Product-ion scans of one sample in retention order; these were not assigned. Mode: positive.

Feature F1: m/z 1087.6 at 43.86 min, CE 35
{"mz": [368.1,464.3,481.2,489.3,560.4,582.3,599.3,710.4,727.4,728.5,840.4,843.6,941.4,959.5,1068.6,1069.6],
 "h": [6,3,13,4,3,3,3,4,13,100,16,5,7,3,3,10]}

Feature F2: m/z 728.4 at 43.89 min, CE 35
{"mz": [361.3,368.2,393.1,453.3,481.2,494.2,560.3,564.3,582.4,600.5,614.0,633.9,634.9,681.9,683.2,684.1,692.3,707.8,709.1,709.8,710.5,711.4],
 "h": [15,73,22,26,63,11,25,43,26,16,20,14,15,11,15,16,43,11,19,65,100,31]}

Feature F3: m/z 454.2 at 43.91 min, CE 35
{"mz": [258.2,286.0,292.1,337.4,355.1,360.9,367.2,368.3,382.1,385.2,394.4,408.1,409.2,410.3,411.2,413.0,418.1,426.2,433.9,435.3,436.2,437.2],
 "h": [5,8,4,5,55,5,25,6,3,4,4,6,5,15,5,4,8,100,4,8,69,23]}

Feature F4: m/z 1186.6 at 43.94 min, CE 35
{"mz": [481.1,710.6,728.4,843.5,939.4,957.0,990.5,1058.5,1087.5,1121.8,1124.1,1125.5,1142.7,1150.2,1153.3,1157.9,1159.2,1163.9,1167.8,1168.7,1169.7,1172.2],
 "h": [8,8,100,6,11,6,8,7,8,6,13,8,11,7,7,10,6,7,25,41,12,6]}

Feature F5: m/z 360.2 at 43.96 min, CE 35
{"mz": [175.2,212.0,217.1,228.9,245.0,288.1,303.0,314.2,315.2,316.1,317.1,318.9,324.1,325.0,331.4,332.3,336.8,339.8,341.2,342.1,343.1,360.0],
 "h": [4,10,32,8,42,21,4,4,10,9,11,23,6,6,4,11,4,4,35,100,30,7]}

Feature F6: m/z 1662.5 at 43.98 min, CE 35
{"mz": [1100.5,1151.7,1338.0,1418.8,1435.9,1442.8,1462.5,1473.5,1480.2,1531.7,1536.3,1549.3,1551.1,1551.9,1563.4,1589.9,1601.1,1607.6,1626.8,1627.5,1634.6,1645.4],
 "h": [17,13,21,11,18,10,10,17,11,27,14,24,15,32,10,100,19,9,11,12,18,35]}

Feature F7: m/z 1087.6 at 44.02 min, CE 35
{"mz": [368.1,453.3,481.2,489.2,564.4,582.2,710.4,727.3,728.5,840.5,843.5,923.5,941.5,959.4,1068.8,1069.6,1070.5],
 "h": [7,3,11,3,4,5,8,14,100,20,5,3,10,3,6,11,4]}

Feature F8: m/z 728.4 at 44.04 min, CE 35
{"mz": [368.2,393.0,436.2,453.3,464.3,481.3,560.4,564.3,582.6,600.4,613.7,633.9,634.9,681.9,684.2,684.9,691.5,692.1,707.9,709.8,710.5,711.4],
 "h": [51,15,11,25,10,50,22,18,10,13,11,10,10,11,15,16,10,19,18,100,62,32]}

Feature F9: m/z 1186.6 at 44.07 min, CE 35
{"mz": [481.4,560.4,582.4,710.4,728.5,843.5,939.5,990.7,1071.8,1087.6,1124.6,1125.3,1135.3,1142.9,1150.2,1160.1,1162.2,1165.8,1166.5,1167.7,1168.6,1169.8],
 "h": [8,7,5,5,100,7,11,9,9,6,5,5,5,6,6,11,7,8,6,10,59,8]}

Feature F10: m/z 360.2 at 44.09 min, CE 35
{"mz": [212.2,217.2,229.1,245.1,246.1,263.1,288.0,302.1,314.0,315.0,316.1,317.0,318.5,319.1,324.2,331.2,332.1,340.0,341.3,342.1,343.1,360.0],
 "h": [7,33,4,38,7,5,19,5,11,8,5,8,6,19,9,7,12,6,38,100,25,10]}

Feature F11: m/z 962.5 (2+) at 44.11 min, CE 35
{"mz": [826.1,848.0,867.9,888.2,889.7,896.8,897.6,905.5,916.3,917.2,918.3,924.8,926.1,930.1,931.0,939.8,941.8,942.6,943.6,944.5,945.4,947.7],
 "h": [25,26,19,13,18,22,30,15,14,24,27,15,15,21,23,34,14,17,79,100,28,22]}

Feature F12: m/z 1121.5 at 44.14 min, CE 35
{"mz": [425.3,537.0,548.3,679.3,717.5,830.4,842.4,860.5,977.5,1007.0,1056.6,1073.6,1074.7,1079.7,1084.6,1085.7,1086.5,1091.5,1101.8,1102.8,1103.6,1104.7],
 "h": [9,3,4,10,4,6,3,4,8,6,9,8,4,4,7,9,12,14,5,16,100,29]}

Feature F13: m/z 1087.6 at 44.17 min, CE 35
{"mz": [360.2,368.1,453.3,481.4,489.4,560.5,564.4,582.2,599.3,710.5,727.5,728.5,840.4,843.6,941.4,959.4,1069.5,1070.4],
 "h": [4,7,3,13,4,3,3,5,3,5,17,100,15,5,11,5,14,4]}

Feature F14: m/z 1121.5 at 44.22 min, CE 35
{"mz": [425.5,550.2,977.4,989.4,991.8,1006.5,1007.2,1055.6,1056.5,1064.5,1073.5,1075.4,1076.3,1077.9,1084.8,1085.6,1086.6,1091.6,1100.9,1102.7,1103.5,1104.6],
 "h": [17,8,5,7,8,13,7,13,15,8,7,9,7,6,5,16,6,13,7,58,100,62]}

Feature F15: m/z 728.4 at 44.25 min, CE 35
{"mz": [368.2,393.1,453.3,464.3,481.2,560.3,564.3,582.3,592.2,613.8,634.1,635.0,681.9,682.9,684.0,684.9,692.0,693.2,707.8,709.2,710.1,711.1],
 "h": [51,13,24,14,50,19,18,18,15,28,12,16,14,13,15,12,28,11,12,35,100,43]}

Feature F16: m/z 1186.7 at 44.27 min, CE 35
{"mz": [368.2,560.4,711.5,728.5,805.0,826.4,843.5,921.7,939.7,990.7,1022.4,1058.7,1140.6,1141.8,1142.7,1146.6,1150.2,1154.2,1156.6,1168.0,1168.6,1169.7],
 "h": [12,7,8,100,7,16,22,8,7,7,10,7,8,8,13,15,11,7,7,39,48,10]}

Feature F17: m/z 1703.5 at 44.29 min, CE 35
{"mz": [634.2,996.8,997.5,1326.1,1338.1,1345.8,1362.3,1370.8,1376.4,1451.3,1473.3,1513.8,1520.4,1548.9,1552.1,1603.0,1621.3,1629.5,1637.4,1667.0,1680.7,1686.1],
 "h": [16,16,14,13,24,33,21,15,17,34,18,14,23,20,19,22,18,100,41,18,14,15]}

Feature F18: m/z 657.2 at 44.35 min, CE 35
{"mz": [204.0,274.1,292.0,366.2,521.0,534.9,542.7,563.0,594.4,598.0,599.1,610.7,613.3,619.2,620.4,621.2,636.7,637.3,638.2,639.0,640.3,656.9],
 "h": [15,15,10,57,8,5,8,20,5,5,5,9,11,8,7,15,10,7,13,100,6,7]}

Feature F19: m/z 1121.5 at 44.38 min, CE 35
{"mz": [632.3,745.5,816.4,860.2,929.6,989.7,1007.4,1012.8,1030.7,1054.8,1061.0,1067.9,1075.7,1076.7,1077.6,1079.4,1085.8,1099.1,1101.5,1102.7,1103.6,1104.6],
 "h": [11,13,8,8,7,6,8,7,23,8,6,8,6,8,34,9,6,8,8,27,100,48]}

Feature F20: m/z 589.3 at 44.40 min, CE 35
{"mz": [256.1,284.2,413.3,474.9,484.1,492.6,494.9,496.0,527.1,530.3,542.9,545.0,546.0,551.0,552.9,554.0,561.2,568.5,569.2,570.2,571.1,572.0],
 "h": [4,22,20,10,32,3,9,5,4,5,6,15,4,5,18,5,4,3,7,11,100,17]}

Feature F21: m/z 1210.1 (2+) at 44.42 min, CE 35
{"mz": [515.2,958.5,1071.7,1079.0,1080.3,1118.2,1126.5,1127.4,1135.4,1136.0,1144.2,1155.4,1166.1,1166.8,1174.6,1184.4,1192.7,1193.7,1731.3,1887.8,1905.0,1906.1],
 "h": [10,12,11,15,10,12,14,17,12,33,30,9,9,33,12,9,100,49,8,16,12,15]}

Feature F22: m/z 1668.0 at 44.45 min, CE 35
{"mz": [611.4,664.2,728.3,1025.3,1078.5,1122.4,1203.6,1256.3,1322.5,1364.4,1438.9,1491.9,1559.8,1594.7,1603.3,1625.9,1627.9,1631.9,1633.0,1645.3,1649.8,1651.1],
 "h": [42,31,28,34,44,36,38,35,34,54,27,36,43,100,39,73,30,45,41,29,45,54]}

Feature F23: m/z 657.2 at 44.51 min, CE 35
{"mz": [204.0,274.1,292.0,366.1,521.1,543.0,562.4,563.2,596.3,597.4,610.8,612.0,613.1,620.4,621.1,622.0,628.3,637.0,638.3,639.1,640.3,656.8],
 "h": [23,12,14,61,6,15,6,7,5,7,8,8,12,6,15,8,6,10,15,100,21,12]}

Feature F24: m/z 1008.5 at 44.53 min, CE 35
{"mz": [632.4,706.4,836.8,893.8,899.8,914.2,917.6,932.6,944.5,948.6,951.5,961.8,964.6,971.7,973.2,974.6,981.8,988.2,989.3,990.0,990.7,991.6],
 "h": [6,7,9,8,7,6,15,10,14,7,19,6,100,15,9,6,6,6,10,39,21,12]}

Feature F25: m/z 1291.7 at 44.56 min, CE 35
{"mz": [706.4,717.4,1028.8,1117.8,1120.4,1168.4,1200.7,1201.7,1218.9,1226.0,1234.1,1237.7,1245.6,1247.2,1247.9,1255.9,1256.9,1258.5,1264.4,1273.0,1273.6,1274.4],
 "h": [17,15,12,13,13,12,80,12,18,17,19,12,13,22,63,15,17,13,12,100,85,91]}

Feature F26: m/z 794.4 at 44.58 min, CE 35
{"mz": [563.5,657.9,671.9,679.9,681.0,699.9,700.8,703.5,730.5,733.8,734.8,748.0,749.9,755.6,757.3,758.1,759.0,771.4,773.9,775.1,776.0,777.3],
 "h": [6,11,12,42,7,13,13,15,7,6,9,14,10,11,8,18,7,7,13,13,100,23]}

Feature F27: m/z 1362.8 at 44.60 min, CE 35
{"mz": [616.8,854.5,986.5,1008.7,1093.9,1146.6,1171.2,1223.9,1225.5,1249.0,1255.0,1271.6,1284.1,1303.8,1317.6,1318.8,1320.6,1326.6,1341.0,1343.8,1344.7,1346.0],
 "h": [22,25,31,32,25,25,35,22,23,25,28,100,22,43,25,90,26,33,27,85,96,40]}

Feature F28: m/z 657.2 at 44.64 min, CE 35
{"mz": [204.1,274.1,292.0,366.1,521.1,542.9,559.1,563.0,583.1,597.3,598.3,610.8,612.1,613.0,619.2,621.0,627.8,636.3,637.2,638.5,639.1,640.0],
 "h": [29,24,17,98,12,13,6,30,6,8,6,18,6,15,7,14,6,6,23,42,100,10]}

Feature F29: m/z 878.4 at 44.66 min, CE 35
{"mz": [666.4,741.2,742.0,761.7,762.7,763.7,764.5,765.5,784.0,784.9,832.4,833.5,834.5,841.8,843.5,850.0,850.7,857.7,858.7,859.6,860.4,861.5],
 "h": [7,6,9,7,8,18,13,24,6,11,14,16,12,23,11,17,28,9,8,36,100,57]}

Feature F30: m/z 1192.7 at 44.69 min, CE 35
{"mz": [563.4,646.2,703.3,706.3,745.5,794.4,816.4,1054.4,1083.7,1101.8,1104.8,1106.5,1145.8,1148.7,1156.8,1157.8,1165.4,1167.8,1172.2,1173.6,1174.6,1175.5],
 "h": [16,13,12,14,20,16,25,22,16,97,16,12,12,100,25,20,11,13,13,27,82,55]}

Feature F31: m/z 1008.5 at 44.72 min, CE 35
{"mz": [836.4,893.9,894.6,895.3,917.5,932.3,942.0,944.2,948.7,951.2,951.9,954.2,964.5,971.6,972.6,977.2,981.5,986.5,989.6,990.5,991.4,994.0],
 "h": [32,22,18,16,23,23,20,27,32,36,29,23,74,26,20,17,19,17,100,97,60,16]}

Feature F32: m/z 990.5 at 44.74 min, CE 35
{"mz": [368.2,560.3,630.3,710.4,728.4,743.4,844.7,854.0,854.9,875.9,925.9,926.6,936.1,940.4,943.9,945.2,946.4,954.1,967.8,969.7,971.5,972.5],
 "h": [10,7,11,9,100,13,9,10,10,18,7,8,7,9,15,9,16,17,8,9,46,71]}

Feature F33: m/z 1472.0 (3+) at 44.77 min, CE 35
{"mz": [473.4,945.8,1060.0,1102.7,1103.7,1149.3,1207.2,1343.5,1390.1,1391.3,1398.7,1409.8,1421.2,1427.1,1435.7,1436.9,1451.6,1452.9,1453.7,1454.6,1678.1,1802.8],
 "h": [18,22,20,81,94,19,30,18,19,22,19,18,19,35,24,24,20,38,97,100,49,42]}

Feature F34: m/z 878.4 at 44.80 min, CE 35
{"mz": [480.3,741.8,742.9,744.0,747.5,761.5,763.8,765.3,792.5,818.6,831.4,832.1,833.3,834.2,841.3,842.0,842.9,850.5,858.0,859.4,860.3,861.4],
 "h": [7,10,7,7,8,14,23,34,10,7,11,9,16,11,7,16,10,40,9,28,100,65]}

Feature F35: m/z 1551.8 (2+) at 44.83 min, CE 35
{"mz": [563.5,688.5,997.5,1053.1,1158.7,1193.6,1207.6,1248.8,1257.1,1259.8,1454.0,1462.6,1463.5,1491.0,1499.1,1529.6,1533.9,1618.9,1705.6,1769.4,1783.0,1871.9],
 "h": [9,10,10,20,12,14,11,17,100,11,9,15,25,10,22,10,19,9,11,9,10,10]}

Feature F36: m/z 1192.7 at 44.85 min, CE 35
{"mz": [365.4,587.4,632.4,645.9,706.4,727.9,816.2,948.4,1000.4,1072.6,1077.7,1101.7,1102.7,1129.6,1132.9,1146.1,1148.6,1165.5,1171.5,1173.6,1174.6,1175.6],
 "h": [12,8,8,9,9,8,25,8,10,9,18,33,12,12,9,16,80,13,12,16,100,43]}

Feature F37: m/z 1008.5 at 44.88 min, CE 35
{"mz": [632.3,816.4,836.5,871.9,917.4,932.6,943.1,944.3,947.8,951.4,954.0,955.5,961.6,964.5,968.7,971.8,977.0,987.6,989.7,990.4,991.3,993.5],
 "h": [12,14,15,14,15,17,12,33,13,38,17,12,20,100,16,30,12,13,41,60,38,12]}

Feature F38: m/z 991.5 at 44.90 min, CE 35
{"mz": [480.8,630.2,692.6,728.5,729.4,743.4,744.4,798.9,819.9,854.6,876.8,877.8,878.6,944.9,946.6,947.4,954.6,963.4,970.5,972.9,973.8,974.6],
 "h": [8,8,7,100,32,11,10,9,10,13,19,8,24,15,13,13,13,8,21,55,57,18]}

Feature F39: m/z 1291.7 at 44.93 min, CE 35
{"mz": [448.2,717.4,878.3,1099.4,1176.8,1200.9,1224.4,1225.4,1243.2,1247.9,1249.2,1252.4,1254.0,1254.9,1260.3,1265.7,1267.3,1271.1,1272.7,1273.5,1274.6,1277.8],
 "h": [10,20,17,13,16,42,14,13,11,19,14,11,13,11,14,16,14,18,22,100,37,12]}

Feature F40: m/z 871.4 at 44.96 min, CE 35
{"mz": [366.3,383.3,512.4,626.3,627.3,697.5,707.4,724.9,725.6,734.7,735.3,743.3,756.8,811.8,824.7,832.7,835.1,850.6,851.7,852.6,853.4,854.3],
 "h": [6,6,11,57,6,17,9,21,100,9,6,14,12,5,11,9,17,15,9,29,69,7]}

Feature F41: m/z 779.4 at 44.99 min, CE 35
{"mz": [480.3,551.3,642.9,647.4,664.4,665.1,666.2,684.9,719.6,732.7,733.7,734.5,740.8,743.1,744.3,751.0,751.6,758.8,760.2,761.0,761.6,762.4],
 "h": [19,18,9,10,39,17,24,13,12,24,9,11,9,29,19,24,12,15,24,100,44,52]}

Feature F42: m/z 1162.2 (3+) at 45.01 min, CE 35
{"mz": [872.6,962.7,971.9,1069.7,1077.0,1087.8,1088.7,1115.8,1117.9,1125.3,1141.2,1142.4,1143.5,1144.5,1145.6,1148.8,1198.5,1377.8,1378.5,1379.1,1439.5,1540.7],
 "h": [8,7,9,13,9,27,16,8,8,14,12,10,49,100,16,8,11,13,8,9,9,8]}

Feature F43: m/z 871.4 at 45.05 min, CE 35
{"mz": [360.1,489.2,512.4,598.3,608.3,626.2,697.4,707.4,725.4,735.2,743.3,757.0,776.8,811.7,824.9,834.8,835.5,840.7,850.9,851.9,853.0,853.8],
 "h": [5,6,12,7,5,42,20,13,100,6,10,12,7,8,10,8,8,5,11,7,63,26]}

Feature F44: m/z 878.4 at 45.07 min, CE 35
{"mz": [749.2,755.9,761.7,762.7,763.7,764.8,765.5,779.4,816.6,818.8,832.9,833.9,840.0,841.5,842.2,843.1,849.8,850.5,857.9,859.8,860.6,861.6],
 "h": [9,8,10,10,27,11,38,11,10,11,14,19,11,14,12,14,16,40,11,72,100,67]}

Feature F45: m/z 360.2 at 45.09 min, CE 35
{"mz": [175.2,212.0,217.1,229.1,244.1,245.0,247.1,288.1,312.3,313.4,314.2,315.3,316.0,316.9,318.8,323.3,324.1,332.2,340.1,341.3,342.0,343.0],
 "h": [5,9,23,5,4,27,6,16,4,6,7,5,7,7,25,6,8,12,8,32,100,33]}

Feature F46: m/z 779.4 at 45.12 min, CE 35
{"mz": [437.4,480.2,534.1,551.4,646.5,647.3,664.4,665.1,666.3,685.3,707.4,732.9,734.3,735.1,741.0,743.0,744.4,751.4,758.9,760.9,761.6,762.4],
 "h": [13,28,11,29,10,14,45,21,44,11,10,17,16,11,9,31,15,37,14,100,62,87]}

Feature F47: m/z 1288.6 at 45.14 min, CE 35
{"mz": [927.5,1125.5,1153.7,1161.6,1236.4,1249.7,1251.0,1252.4,1253.5,1267.7,1269.6,1270.6,1271.6],
 "h": [3,3,3,3,3,5,3,4,4,5,25,100,33]}

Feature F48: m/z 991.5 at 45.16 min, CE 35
{"mz": [630.4,728.5,729.4,743.4,834.8,844.5,860.4,862.6,876.9,878.0,878.7,891.8,945.3,946.5,947.3,954.8,956.0,963.5,971.0,972.6,973.6,974.5],
 "h": [12,89,47,15,9,11,12,16,20,22,40,9,15,27,15,14,11,35,14,51,100,42]}

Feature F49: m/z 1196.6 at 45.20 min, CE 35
{"mz": [580.4,597.5,675.6,710.4,825.6,857.6,922.6,939.6,1121.7,1131.5,1148.1,1154.5,1160.4,1161.7,1166.7,1176.8,1178.0,1178.8,1179.7],
 "h": [5,3,4,100,5,3,3,3,5,6,4,4,7,7,6,4,17,57,44]}

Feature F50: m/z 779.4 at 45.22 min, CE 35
{"mz": [437.3,480.2,534.2,551.2,646.4,647.3,664.3,665.2,666.3,684.8,707.4,719.8,732.9,734.5,740.8,743.0,744.2,751.5,758.8,760.7,761.4,762.5],
 "h": [14,21,23,36,13,9,45,19,44,9,10,11,15,20,12,25,21,34,21,60,100,95]}

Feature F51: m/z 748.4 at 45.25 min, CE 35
{"mz": [348.2,405.2,463.3,481.3,504.4,534.4,552.2,562.3,580.3,603.3,631.3,633.6,649.3,702.4,703.6,711.7,712.5,719.8,720.5,728.0,729.6,730.3],
 "h": [5,8,9,13,5,28,9,6,100,41,75,10,48,33,9,10,5,9,54,7,16,75]}

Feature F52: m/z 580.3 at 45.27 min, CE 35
{"mz": [209.2,237.1,334.2,336.3,348.1,352.2,366.2,435.3,451.2,463.2,465.2,481.2,493.4,509.4,534.2,535.4,544.3,552.2,559.8,561.4,562.3,563.5],
 "h": [4,25,5,10,10,12,5,5,13,31,4,45,6,5,22,14,6,100,3,14,65,8]}

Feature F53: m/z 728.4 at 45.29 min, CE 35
{"mz": [368.2,393.1,453.4,481.3,560.4,564.2,582.2,600.3,613.9,634.3,655.3,668.8,682.0,684.2,690.1,692.1,693.1,707.9,709.1,710.1,710.8,711.5],
 "h": [22,11,8,38,10,15,15,8,19,19,9,12,11,16,10,38,10,15,24,100,29,38]}

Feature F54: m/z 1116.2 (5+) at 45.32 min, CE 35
{"mz": [878.5,942.7,959.0,1043.2,1045.5,1097.4,1098.7,1099.6,1103.3,1150.0,1159.5,1184.1,1196.0,1200.6,1212.8,1224.7,1257.6,1285.9,1334.6,1343.5,1445.4,1446.7],
 "h": [13,22,13,24,14,38,31,53,100,12,15,17,15,29,15,19,17,13,13,25,20,17]}

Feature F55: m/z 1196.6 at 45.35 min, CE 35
{"mz": [452.3,693.4,710.5,825.5,922.5,1121.6,1131.6,1148.7,1160.6,1161.6,1162.6,1166.7,1178.0,1178.7,1179.7],
 "h": [4,4,100,4,4,3,4,3,5,9,4,3,5,44,48]}

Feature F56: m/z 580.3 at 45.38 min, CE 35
{"mz": [209.2,237.1,334.2,336.3,348.2,352.1,366.2,435.3,451.2,463.2,465.3,481.2,493.3,509.2,534.3,535.3,552.3,561.6,562.3,563.3],
 "h": [4,24,5,12,9,10,4,5,13,30,4,50,6,5,19,11,100,9,46,7]}

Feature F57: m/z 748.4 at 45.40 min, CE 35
{"mz": [348.3,405.3,463.2,481.3,504.4,532.3,534.3,552.2,562.2,580.3,603.3,606.4,619.4,631.3,633.4,649.3,677.4,702.3,703.3,720.4,729.7,730.4],
 "h": [5,7,8,11,5,5,28,10,11,100,41,5,4,74,6,43,4,28,6,53,8,47]}

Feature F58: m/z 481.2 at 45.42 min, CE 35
{"mz": [164.1,209.1,237.1,344.2,348.2,366.3,382.1,435.2,453.3,462.4,463.2],
 "h": [11,38,100,11,31,7,3,3,6,5,24]}

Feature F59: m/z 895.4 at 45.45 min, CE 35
{"mz": [453.3,463.2,481.2,552.3,580.4,628.3,651.6,667.4,679.3,681.3,727.3,748.4,750.4,766.3,778.4,780.5,796.4,849.3,850.4,867.5,877.3,878.4],
 "h": [9,5,7,32,18,8,11,7,6,41,15,9,44,13,72,14,92,22,10,94,100,6]}

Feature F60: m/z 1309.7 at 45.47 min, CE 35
{"mz": [693.5,710.4,720.5,808.5,825.5,922.7,1052.6,1121.7,1139.7,1261.8,1273.8,1274.7,1279.7,1291.8,1292.7],
 "h": [5,100,3,4,5,3,3,5,12,3,8,8,7,50,53]}

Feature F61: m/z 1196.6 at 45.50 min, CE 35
{"mz": [693.4,710.5,825.4,1052.6,1121.6,1131.6,1148.7,1160.8,1161.7,1162.7,1166.7,1178.6,1179.6],
 "h": [4,100,4,4,4,4,3,6,9,3,5,50,48]}

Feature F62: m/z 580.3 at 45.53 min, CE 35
{"mz": [209.1,237.1,334.2,336.3,348.1,352.2,366.3,435.3,451.2,463.2,465.3,481.2,493.4,509.2,534.2,535.2,552.3,562.2,563.2],
 "h": [3,24,5,10,9,9,3,4,12,29,4,50,4,4,22,9,100,55,7]}

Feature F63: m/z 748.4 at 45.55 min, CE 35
{"mz": [348.2,405.3,463.2,481.2,504.4,532.2,534.3,535.3,552.2,562.2,580.3,603.3,606.4,619.5,631.3,633.5,649.3,677.3,702.3,703.4,720.3,730.3],
 "h": [4,7,8,10,5,4,26,5,8,10,100,39,4,4,68,8,49,5,31,4,52,59]}

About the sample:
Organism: Homo sapiens
Instrument: Thermo LTQ XL
Sample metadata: treatment: exercise on treadmill; fraction: gel slice 4; method: gel loaded with 175ug_Peptide; material: sweat; chromatography: Reversed phase; Easy-Spray PepMap 50µm x 150µm, 100Å, 2µm
Study: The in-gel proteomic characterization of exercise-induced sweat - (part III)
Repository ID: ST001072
